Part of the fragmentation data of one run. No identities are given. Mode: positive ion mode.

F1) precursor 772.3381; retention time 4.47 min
• 120.079:132
• 132.071:185
• 133.090:139
• 166.088:151
• 193.054:173
• 213.111:134
• 227.110:175
• 276.115:220
• 287.178:202
• 309.181:137
• 309.214:151
• 327.159:132
• 341.061:204
• 343.191:178
• 375.113:132
• 385.087:943
• 416.243:144
• 429.112:249
• 430.112:300
• 435.276:156
• 436.224:135
• 473.138:331
• 488.743:221
• 495.088:175
• 755.318:377
• 769.500:1000
• 770.493:343
• 772.350:307

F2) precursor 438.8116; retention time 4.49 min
• 89.062:1000
• 103.075:253
• 133.088:338
• 175.148:250
• 177.108:311
• 185.151:301
• 211.097:267
• 216.131:260
• 225.126:257
• 227.176:274
• 242.243:858
• 276.214:321
• 278.197:243
• 279.194:247
• 287.192:344
• 319.758:385
• 320.250:260
• 325.135:382
• 330.299:247
• 341.168:274
• 348.312:459
• 359.032:301
• 359.178:297
• 366.244:247
• 375.327:260
• 405.225:253
• 436.301:267
• 437.187:257

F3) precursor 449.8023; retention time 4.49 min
• 89.061:954
• 133.088:374
• 139.072:431
• 140.064:539
• 147.126:446
• 149.060:359
• 157.101:415
• 177.111:569
• 184.118:513
• 198.229:420
• 207.095:344
• 209.133:379
• 223.113:451
• 226.082:482
• 242.243:887
• 254.211:774
• 287.199:554
• 299.191:518
• 306.733:400
• 370.255:374
• 371.252:467
• 415.271:364
• 421.328:467
• 430.198:549
• 438.814:528
• 439.305:831
• 447.305:400
• 449.797:1000

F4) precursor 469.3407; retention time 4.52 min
• 89.061:605
• 91.053:428
• 103.093:391
• 104.077:297
• 121.106:368
• 125.099:293
• 133.087:1000
• 143.108:357
• 149.114:342
• 161.143:308
• 173.152:316
• 177.121:421
• 227.125:327
• 237.077:361
• 242.248:391
• 281.093:331
• 352.232:334
• 353.156:320
• 356.195:357
• 379.990:327
• 409.218:320
• 435.242:304
• 453.321:316
• 455.343:594
• 458.276:372
• 460.820:530
• 461.366:293
• 467.299:316

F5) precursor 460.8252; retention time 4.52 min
• 89.059:528
• 99.040:368
• 103.075:528
• 128.076:278
• 133.084:1000
• 134.093:347
• 149.026:403
• 151.073:274
• 161.112:340
• 169.102:295
• 191.104:594
• 191.143:347
• 193.165:323
• 205.069:354
• 209.126:382
• 242.248:441
• 249.112:288
• 337.167:292
• 343.179:333
• 385.188:292
• 418.133:281
• 418.350:299
• 437.226:372
• 453.810:330
• 458.255:295
• 458.300:281
• 458.343:524
• 459.239:378

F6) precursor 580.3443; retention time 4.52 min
• 125.097:111
• 130.105:136
• 131.076:128
• 133.089:186
• 154.096:105
• 157.099:111
• 177.110:222
• 193.049:951
• 209.763:116
• 222.147:109
• 227.096:136
• 228.118:1000
• 229.125:202
• 237.078:301
• 251.110:124
• 259.144:107
• 284.123:155
• 287.178:115
• 332.147:111
• 343.139:112
• 367.263:104
• 373.196:182
• 375.209:329
• 412.131:109
• 416.207:111
• 424.089:100
• 548.812:138
• 578.355:109

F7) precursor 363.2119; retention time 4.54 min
• 107.965:99
• 160.125:73
• 165.051:75
• 176.114:84
• 189.035:81
• 189.124:123
• 203.142:89
• 211.112:109
• 241.150:100
• 251.178:100
• 271.175:86
• 273.109:120
• 301.254:92
• 303.186:86
• 305.239:172
• 319.194:82
• 326.209:107
• 333.192:117
• 333.254:99
• 341.236:77
• 342.233:125
• 344.272:116
• 347.178:88
• 347.210:89
• 358.858:132
• 361.194:240
• 361.227:102
• 363.215:1000

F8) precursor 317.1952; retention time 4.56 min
• 91.056:269
• 97.067:252
• 111.048:202
• 111.073:222
• 129.055:825
• 153.127:269
• 161.096:187
• 171.110:237
• 171.137:641
• 187.137:224
• 189.125:224
• 203.108:167
• 207.111:197
• 226.070:239
• 243.141:212
• 251.200:167
• 255.212:199
• 271.205:374
• 272.214:262
• 281.179:741
• 282.184:170
• 297.181:357
• 299.180:1000
• 300.184:386
• 301.138:160
• 301.212:212
• 313.125:304
• 317.197:374

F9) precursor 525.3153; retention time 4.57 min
• 89.062:272
• 110.035:215
• 121.062:95
• 133.085:608
• 135.088:93
• 177.113:131
• 182.057:99
• 193.047:157
• 203.103:110
• 206.059:98
• 223.169:118
• 228.131:87
• 232.130:92
• 242.248:129
• 243.162:87
• 247.144:99
• 249.037:100
• 305.186:130
• 313.177:103
• 348.204:135
• 361.706:92
• 419.178:111
• 424.188:94
• 425.223:89
• 486.339:92
• 504.358:91
• 523.299:152
• 525.321:1000

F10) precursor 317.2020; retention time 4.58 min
• 105.033:220
• 147.078:141
• 147.114:145
• 163.110:147
• 167.106:155
• 171.114:168
• 179.075:166
• 187.145:153
• 188.152:176
• 189.124:166
• 195.081:149
• 197.143:153
• 209.143:185
• 213.164:185
• 215.143:1000
• 226.210:227
• 229.165:218
• 244.211:216
• 253.204:176
• 261.146:319
• 262.170:304
• 271.210:437
• 272.208:181
• 273.155:191
• 281.072:143
• 289.207:147
• 299.197:319
• 315.208:237

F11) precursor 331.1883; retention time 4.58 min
• 91.054:587
• 123.111:529
• 156.085:500
• 159.113:456
• 161.094:420
• 164.071:558
• 173.098:674
• 184.172:427
• 197.130:558
• 227.104:594
• 227.144:847
• 231.174:391
• 251.209:384
• 251.312:500
• 261.140:362
• 266.233:507
• 269.154:688
• 269.189:456
• 271.201:783
• 285.160:594
• 285.186:964
• 285.222:543
• 286.185:775
• 287.205:978
• 315.190:543
• 329.134:666
• 329.182:384
• 329.278:1000

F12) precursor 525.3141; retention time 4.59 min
• 86.060:61
• 89.061:164
• 107.081:61
• 125.095:61
• 129.088:61
• 133.087:188
• 155.099:90
• 167.092:62
• 172.078:62
• 177.115:60
• 184.042:69
• 215.033:63
• 218.082:86
• 233.144:92
• 245.165:60
• 247.133:66
• 263.090:70
• 268.225:154
• 283.101:65
• 319.156:63
• 457.236:74
• 471.259:75
• 508.384:147
• 510.298:61
• 522.170:69
• 522.264:65
• 523.298:151
• 525.319:1000

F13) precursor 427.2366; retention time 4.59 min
• 89.058:473
• 101.057:212
• 103.034:278
• 121.098:344
• 144.115:411
• 146.099:212
• 174.071:278
• 187.062:456
• 216.137:415
• 221.149:212
• 224.088:228
• 228.129:427
• 240.232:1000
• 241.236:709
• 242.239:407
• 255.205:220
• 305.139:220
• 318.134:282
• 339.189:278
• 365.150:232
• 365.210:270
• 366.233:340
• 373.265:290
• 409.154:212
• 424.940:560
• 425.236:569
• 425.278:569
• 425.364:249

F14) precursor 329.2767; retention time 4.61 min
• 84.084:89
• 97.069:100
• 127.117:82
• 139.115:91
• 145.137:60
• 149.136:70
• 153.056:69
• 161.061:157
• 163.072:69
• 167.028:74
• 170.860:56
• 171.019:70
• 177.159:66
• 187.115:70
• 204.094:70
• 205.098:92
• 212.112:49
• 217.198:95
• 233.069:44
• 240.239:70
• 266.245:74
• 277.215:61
• 285.187:77
• 290.098:52
• 293.209:91
• 295.231:57
• 303.756:51
• 329.275:1000

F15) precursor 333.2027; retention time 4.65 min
• 102.025:112
• 113.059:114
• 133.104:120
• 171.111:120
• 173.095:123
• 173.132:283
• 183.112:201
• 185.097:165
• 188.110:222
• 195.085:114
• 199.165:459
• 201.091:126
• 207.126:253
• 213.183:121
• 228.137:163
• 240.176:168
• 269.186:180
• 271.204:132
• 287.203:196
• 289.219:401
• 295.123:114
• 297.239:196
• 307.228:112
• 315.205:179
• 316.216:123
• 317.217:193
• 331.228:190
• 333.201:1000

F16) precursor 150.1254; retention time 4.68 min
• 91.053:167
• 109.962:116
• 119.087:182
• 140.952:192
• 150.129:1000

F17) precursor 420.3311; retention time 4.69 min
• 81.032:116
• 88.050:168
• 97.099:117
• 121.098:131
• 147.077:149
• 177.164:154
• 186.906:123
• 195.136:168
• 200.151:131
• 256.178:196
• 275.185:170
• 290.144:198
• 296.036:203
• 298.166:172
• 301.285:126
• 312.093:140
• 313.205:130
• 314.179:116
• 326.297:124
• 329.286:126
• 368.231:116
• 369.252:114
• 377.238:114
• 378.150:138
• 383.157:151
• 414.270:242
• 418.341:219
• 420.329:1000

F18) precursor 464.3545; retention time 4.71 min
• 81.072:91
• 100.077:91
• 125.097:91
• 145.119:87
• 146.080:131
• 147.080:80
• 163.063:74
• 174.124:106
• 177.110:197
• 197.135:76
• 229.121:98
• 234.136:86
• 241.151:86
• 250.152:82
• 268.183:78
• 296.180:104
• 315.033:108
• 317.204:94
• 374.316:90
• 380.149:81
• 381.761:85
• 382.271:81
• 387.103:93
• 410.273:91
• 428.240:110
• 448.318:85
• 450.163:78
• 464.357:1000

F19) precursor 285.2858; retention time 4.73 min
• 174.966:93
• 198.117:137
• 219.215:145
• 221.189:135
• 228.130:157
• 240.234:1000
• 241.235:213
• 242.210:106
• 244.175:130
• 245.077:60
• 248.161:116
• 259.212:54

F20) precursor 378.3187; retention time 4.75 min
• 141.091:67
• 148.095:69
• 171.115:77
• 177.011:52
• 190.154:79
• 196.983:74
• 202.021:51
• 206.114:73
• 209.964:49
• 219.094:52
• 228.106:45
• 242.250:75
• 244.265:56
• 264.230:43
• 267.206:43
• 268.071:57
• 286.271:210
• 287.280:41
• 295.679:48
• 299.205:42
• 322.164:63
• 342.037:70
• 345.210:54
• 361.305:56
• 362.193:55
• 364.285:54
• 376.342:517
• 378.318:1000

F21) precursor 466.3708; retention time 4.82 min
• 89.059:18
• 101.059:14
• 102.065:13
• 112.078:10
• 148.092:10
• 163.069:9
• 175.104:9
• 193.118:8
• 220.120:9
• 220.156:25
• 232.156:12
• 244.258:8
• 249.150:12
• 256.259:15
• 286.272:134
• 287.267:9
• 298.183:27
• 330.293:30
• 367.227:9
• 369.238:8
• 374.322:129
• 375.329:14
• 376.326:15
• 405.306:9
• 448.355:19
• 457.205:8
• 464.394:169
• 466.371:1000

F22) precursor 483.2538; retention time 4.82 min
• 102.067:123
• 121.036:120
• 133.086:159
• 143.116:167
• 157.086:139
• 163.117:218
• 173.134:168
• 179.105:146
• 202.122:127
• 215.140:127
• 233.075:163
• 261.151:144
• 272.266:138
• 281.189:122
• 289.214:123
• 299.196:170
• 332.304:189
• 333.212:139
• 375.194:155
• 375.292:144
• 392.254:141
• 405.197:155
• 463.277:152
• 467.303:210
• 480.346:274
• 481.307:136
• 481.372:159
• 483.251:1000

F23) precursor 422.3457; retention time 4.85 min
• 89.059:74
• 118.095:67
• 124.088:125
• 205.029:59
• 208.146:93
• 240.227:117
• 242.254:79
• 251.126:95
• 252.024:85
• 265.184:70
• 272.266:55
• 287.136:82
• 307.194:70
• 333.216:96
• 341.201:107
• 343.156:76
• 353.132:70
• 360.213:66
• 371.264:56
• 374.330:119
• 379.175:70
• 385.229:70
• 404.183:60
• 416.284:65
• 416.700:64
• 420.265:61
• 420.345:61
• 422.346:1000

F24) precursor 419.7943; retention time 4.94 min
• 80.949:47
• 89.059:270
• 133.086:136
• 160.093:49
• 173.086:43
• 177.102:45
• 221.148:49
• 226.254:55
• 272.275:46
• 282.254:43
• 314.876:73
• 331.312:53
• 346.288:45
• 349.287:74
• 356.774:49
• 362.337:54
• 374.319:51
• 375.330:51
• 377.133:54
• 383.220:49
• 387.296:60
• 390.324:63
• 408.808:140
• 409.177:61
• 409.801:185
• 410.292:85
• 417.251:55
• 419.796:1000

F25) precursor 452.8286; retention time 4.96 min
• 89.059:175
• 125.097:63
• 133.085:248
• 177.112:151
• 212.234:418
• 213.241:123
• 226.257:36
• 227.254:43
• 246.207:43
• 267.716:101
• 270.278:491
• 271.285:39
• 316.274:82
• 332.278:45
• 344.234:40
• 346.294:117
• 358.329:96
• 360.306:58
• 374.318:55
• 390.321:57
• 402.364:48
• 404.348:50
• 433.276:39
• 446.392:47
• 450.378:1000
• 451.282:45
• 451.318:48
• 452.831:253

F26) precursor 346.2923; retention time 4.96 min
• 98.984:66
• 174.989:29
• 227.200:1000
• 228.203:84
• 252.998:49
• 301.186:25
• 346.294:609

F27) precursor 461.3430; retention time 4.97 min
• 89.060:337
• 111.048:154
• 124.078:129
• 133.089:204
• 178.120:134
• 190.146:128
• 219.137:187
• 230.251:347
• 249.046:141
• 267.722:145
• 270.279:658
• 311.745:138
• 358.341:294
• 359.236:196
• 359.330:165
• 371.281:157
• 389.250:138
• 396.316:160
• 409.259:140
• 429.247:138
• 432.289:129
• 437.218:177
• 442.341:156
• 443.255:280
• 443.346:177
• 446.381:138
• 452.832:1000
• 453.333:367

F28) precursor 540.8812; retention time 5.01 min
• 133.085:662
• 145.087:315
• 159.101:295
• 172.137:315
• 175.034:318
• 177.110:423
• 213.166:334
• 223.152:269
• 227.250:262
• 228.121:479
• 230.240:1000
• 236.191:308
• 240.094:295
• 264.168:292
• 299.922:282
• 304.679:318
• 318.273:394
• 333.760:262
• 355.781:275
• 360.309:420
• 424.231:315
• 483.588:374
• 490.280:334
• 490.440:348
• 494.733:272
• 537.665:321
• 538.435:305
• 539.310:508

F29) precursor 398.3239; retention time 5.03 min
• 125.060:95
• 133.080:101
• 137.097:81
• 149.092:156
• 173.133:95
• 177.095:138
• 211.129:117
• 230.994:73
• 233.121:83
• 267.130:83
• 324.233:91
• 356.155:125
• 357.201:1000
• 358.211:350
• 359.262:139
• 361.154:64
• 361.213:68
• 361.286:74
• 366.991:102
• 373.207:77
• 377.230:83
• 379.204:139
• 380.204:90
• 380.298:65
• 381.233:112
• 388.014:85
• 392.224:67
• 398.326:683

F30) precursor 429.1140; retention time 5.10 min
• 89.057:101
• 119.084:158
• 151.110:136
• 153.126:85
• 155.146:82
• 191.100:89
• 193.051:306
• 194.050:125
• 228.138:125
• 229.120:86
• 233.153:79
• 253.186:172
• 257.128:148
• 298.266:106
• 313.142:88
• 316.303:130
• 317.212:86
• 325.206:86
• 331.186:110
• 341.069:100
• 363.267:97
• 367.257:101
• 381.171:107
• 385.095:353
• 386.096:466
• 391.349:114
• 411.272:109
• 429.116:1000

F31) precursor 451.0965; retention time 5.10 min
• 111.132:317
• 119.046:545
• 134.102:622
• 171.119:467
• 173.134:489
• 200.991:400
• 201.156:594
• 205.160:328
• 229.144:567
• 235.162:311
• 244.084:383
• 259.079:489
• 269.191:328
• 276.263:495
• 291.232:417
• 295.207:644
• 333.186:445
• 359.203:311
• 388.348:478
• 389.220:716
• 394.306:428
• 405.297:344
• 407.219:450
• 412.297:317
• 431.316:378
• 448.364:361
• 449.240:311
• 449.294:1000

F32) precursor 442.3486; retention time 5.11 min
• 83.049:170
• 84.046:267
• 105.069:136
• 119.084:196
• 142.948:156
• 157.122:146
• 176.078:166
• 179.177:128
• 179.208:152
• 181.151:217
• 206.151:166
• 217.124:206
• 241.030:154
• 251.213:154
• 257.229:132
• 307.261:1000
• 323.251:267
• 324.272:146
• 325.270:449
• 331.193:152
• 333.171:160
• 356.224:229
• 370.201:123
• 399.989:128
• 402.054:119
• 430.026:123
• 440.352:152
• 442.354:794

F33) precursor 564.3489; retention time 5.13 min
• 87.048:143
• 107.049:140
• 170.085:123
• 176.079:172
• 177.107:118
• 185.080:151
• 219.133:115
• 228.120:1000
• 239.165:158
• 280.165:120
• 284.224:145
• 317.223:136
• 342.700:155
• 355.127:123
• 359.228:190
• 360.215:130
• 361.204:146
• 362.109:152
• 373.198:130
• 379.165:152
• 475.240:123
• 494.292:164
• 525.321:168
• 536.692:139
• 561.242:118
• 561.358:243
• 562.368:129
• 562.398:121

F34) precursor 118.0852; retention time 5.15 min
• 118.053:109
• 118.087:1000
• 118.125:187

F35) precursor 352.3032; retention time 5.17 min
• 99.066:194
• 121.064:116
• 133.085:132
• 134.091:176
• 155.988:153
• 161.098:161
• 163.111:109
• 175.072:201
• 181.121:222
• 198.135:130
• 208.131:102
• 209.111:162
• 228.118:120
• 229.200:102
• 243.221:134
• 269.191:109
• 271.200:139
• 283.112:150
• 290.148:127
• 307.242:404
• 308.249:138
• 318.212:108
• 324.985:199
• 333.201:148
• 335.217:187
• 336.219:123
• 350.196:252
• 352.305:1000

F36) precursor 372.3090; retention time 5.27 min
• 121.097:40
• 123.112:45
• 131.085:54
• 135.078:62
• 181.124:31
• 187.072:42
• 187.150:22
• 217.156:56
• 253.175:32
• 253.215:833
• 254.217:280
• 255.221:55
• 268.261:372
• 269.262:35
• 289.217:44
• 311.228:31
• 313.193:40
• 325.143:62
• 335.220:54
• 350.180:36
• 353.234:66
• 353.266:35
• 354.210:28
• 355.215:98
• 356.212:70
• 357.209:37
• 370.297:62
• 372.308:1000

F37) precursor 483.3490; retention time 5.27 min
• 89.061:423
• 101.059:428
• 113.116:385
• 117.084:396
• 125.104:483
• 133.082:357
• 149.128:352
• 155.087:461
• 175.101:450
• 193.048:461
• 221.132:1000
• 235.134:412
• 245.212:445
• 264.147:572
• 302.052:472
• 303.081:363
• 333.208:533
• 337.242:461
• 352.236:390
• 366.212:346
• 371.223:643
• 379.167:352
• 385.207:396
• 429.126:379
• 439.310:758
• 451.256:374
• 466.289:417
• 481.375:494

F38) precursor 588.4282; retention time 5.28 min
• 101.070:48
• 113.055:38
• 117.088:42
• 127.076:37
• 133.084:182
• 175.109:61
• 177.111:72
• 184.044:43
• 199.125:36
• 201.181:87
• 219.122:43
• 221.138:117
• 259.059:43
• 265.160:54
• 310.199:50
• 335.242:42
• 359.226:40
• 383.223:53
• 448.208:70
• 467.730:51
• 527.329:37
• 528.119:36
• 552.254:39
• 571.314:53
• 571.410:276
• 572.407:136
• 586.321:52
• 588.430:1000

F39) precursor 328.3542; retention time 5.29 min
• 268.262:1000
• 269.265:169
• 328.357:247

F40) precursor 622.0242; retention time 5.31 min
• 103.077:100
• 113.057:50
• 166.085:65
• 189.108:45
• 195.911:63
• 206.056:50
• 220.165:47
• 221.135:46
• 229.927:45
• 257.160:48
• 269.941:60
• 287.948:59
• 308.706:49
• 336.941:52
• 377.230:50
• 393.984:67
• 430.864:63
• 457.979:67
• 477.036:47
• 539.424:55
• 547.310:45
• 558.010:67
• 565.037:45
• 570.307:49
• 581.063:54
• 619.335:82
• 620.384:50
• 622.028:1000

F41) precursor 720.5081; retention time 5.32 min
• 103.039:277
• 149.025:285
• 161.105:257
• 184.043:196
• 205.043:228
• 215.132:196
• 219.125:196
• 228.118:673
• 244.044:196
• 244.226:196
• 260.021:250
• 279.180:193
• 329.167:225
• 398.191:203
• 401.864:280
• 478.240:196
• 513.336:203
• 521.720:292
• 527.597:235
• 559.258:205
• 561.239:215
• 569.322:282
• 626.471:458
• 628.663:257
• 717.897:300
• 718.526:324
• 718.927:243
• 720.503:1000

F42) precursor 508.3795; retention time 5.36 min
• 129.091:69
• 141.135:77
• 147.093:81
• 193.121:78
• 220.149:78
• 221.133:77
• 249.035:104
• 270.238:139
• 270.264:73
• 271.242:110
• 279.230:71
• 314.270:777
• 315.273:73
• 336.105:70
• 358.294:1000
• 359.294:144
• 365.294:96
• 389.718:73
• 402.321:863
• 403.328:161
• 406.165:74
• 446.344:178
• 482.264:90
• 490.191:70
• 490.366:88
• 491.673:75
• 506.420:96
• 508.384:374

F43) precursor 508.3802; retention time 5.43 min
• 89.056:62
• 133.084:105
• 147.117:65
• 172.802:60
• 177.112:89
• 207.145:64
• 223.154:68
• 226.122:63
• 226.217:1000
• 227.218:90
• 236.078:76
• 323.162:63
• 327.697:85
• 373.254:83
• 381.267:61
• 384.949:68
• 389.258:65
• 404.333:65
• 413.328:67
• 431.167:65
• 454.658:92
• 464.352:82
• 475.386:64
• 489.305:65
• 501.328:78
• 505.797:62
• 506.338:61
• 508.387:541

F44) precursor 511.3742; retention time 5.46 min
• 89.064:127
• 123.118:80
• 133.084:90
• 140.141:69
• 143.109:54
• 153.086:56
• 163.114:64
• 182.064:55
• 203.145:66
• 212.156:61
• 221.084:61
• 228.117:90
• 249.167:91
• 281.159:55
• 347.155:84
• 347.316:54
• 362.183:66
• 390.972:70
• 406.666:88
• 455.299:72
• 455.354:58
• 463.136:63
• 464.383:98
• 465.376:116
• 473.314:57
• 509.271:85
• 509.333:168
• 511.373:1000

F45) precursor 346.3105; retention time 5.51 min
• 121.097:54
• 125.056:234
• 133.066:160
• 141.073:97
• 149.128:245
• 173.131:73
• 189.039:158
• 212.234:467
• 217.159:189
• 228.202:146
• 236.211:139
• 245.195:132
• 250.100:156
• 255.049:137
• 282.130:351
• 289.201:134
• 316.745:54
• 327.252:182
• 329.240:182
• 344.236:130
• 344.366:179
• 346.314:1000

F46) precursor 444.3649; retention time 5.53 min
• 103.075:547
• 109.066:469
• 119.083:588
• 157.100:406
• 161.132:333
• 179.180:432
• 187.032:453
• 201.160:354
• 233.065:312
• 243.168:406
• 287.893:354
• 308.194:448
• 325.280:828
• 326.279:333
• 327.269:469
• 336.189:641
• 369.248:505
• 370.291:438
• 396.294:318
• 407.324:385
• 425.213:464
• 425.382:297
• 427.281:318
• 428.290:651
• 442.282:349
• 442.314:323
• 442.729:458
• 444.371:1000

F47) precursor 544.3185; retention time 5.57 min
• 97.062:40
• 123.075:43
• 133.083:46
• 151.038:50
• 184.038:40
• 212.142:36
• 228.120:1000
• 229.121:149
• 261.148:35
• 268.181:36
• 277.191:42
• 313.177:42
• 318.220:34
• 322.188:55
• 336.214:63
• 337.229:38
• 339.191:172
• 376.251:40
• 381.204:43
• 427.072:43
• 427.250:51
• 454.772:46
• 459.287:37
• 479.281:55
• 525.300:39
• 541.315:39
• 542.324:46
• 544.320:36

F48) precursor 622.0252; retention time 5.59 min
• 144.079:85
• 158.091:83
• 172.125:73
• 228.956:69
• 248.904:78
• 288.161:70
• 308.183:63
• 329.956:61
• 331.948:63
• 335.217:61
• 336.102:62
• 336.944:65
• 353.947:88
• 354.958:62
• 390.669:80
• 393.967:67
• 455.987:137
• 476.017:116
• 477.987:105
• 539.958:95
• 540.000:83
• 589.128:87
• 606.655:73
• 608.436:65
• 618.417:317
• 619.419:721
• 620.431:194
• 622.029:1000

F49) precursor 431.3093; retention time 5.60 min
• 85.064:113
• 89.056:135
• 113.097:137
• 121.099:111
• 175.146:240
• 177.110:173
• 184.100:119
• 195.072:168
• 217.156:202
• 223.170:105
• 228.122:1000
• 228.177:91
• 244.148:96
• 258.241:114
• 269.188:95
• 274.232:123
• 275.220:149
• 277.175:95
• 307.263:99
• 331.242:113
• 361.133:105
• 387.268:102
• 391.066:121
• 391.965:106
• 392.220:90
• 396.299:135
• 406.760:123
• 413.307:594

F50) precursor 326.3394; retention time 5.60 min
• 109.064:33
• 111.115:23
• 130.074:62
• 182.128:33
• 197.886:38
• 217.190:29
• 242.068:25
• 251.020:47
• 259.042:32
• 267.268:45
• 284.160:26
• 285.278:31
• 290.213:23
• 291.228:41
• 296.131:23
• 302.865:26
• 309.186:25
• 324.319:67
• 326.342:1000

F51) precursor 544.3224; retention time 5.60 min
• 133.089:223
• 146.093:220
• 147.062:174
• 154.110:236
• 173.113:223
• 177.112:355
• 189.110:213
• 190.120:280
• 211.137:241
• 223.167:223
• 228.121:1000
• 229.121:326
• 242.098:257
• 245.124:234
• 258.280:234
• 259.208:225
• 267.156:188
• 275.057:177
• 277.169:193
• 295.239:229
• 323.218:186
• 337.236:282
• 339.254:468
• 437.170:177
• 481.250:259
• 509.995:479
• 511.303:174
• 541.308:259

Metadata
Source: Homo sapiens
MS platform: maXis
Preparation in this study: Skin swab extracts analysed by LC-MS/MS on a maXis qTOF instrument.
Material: skin swab extract
Study: skin swabs
Tags: skin swabs, lesions
Repository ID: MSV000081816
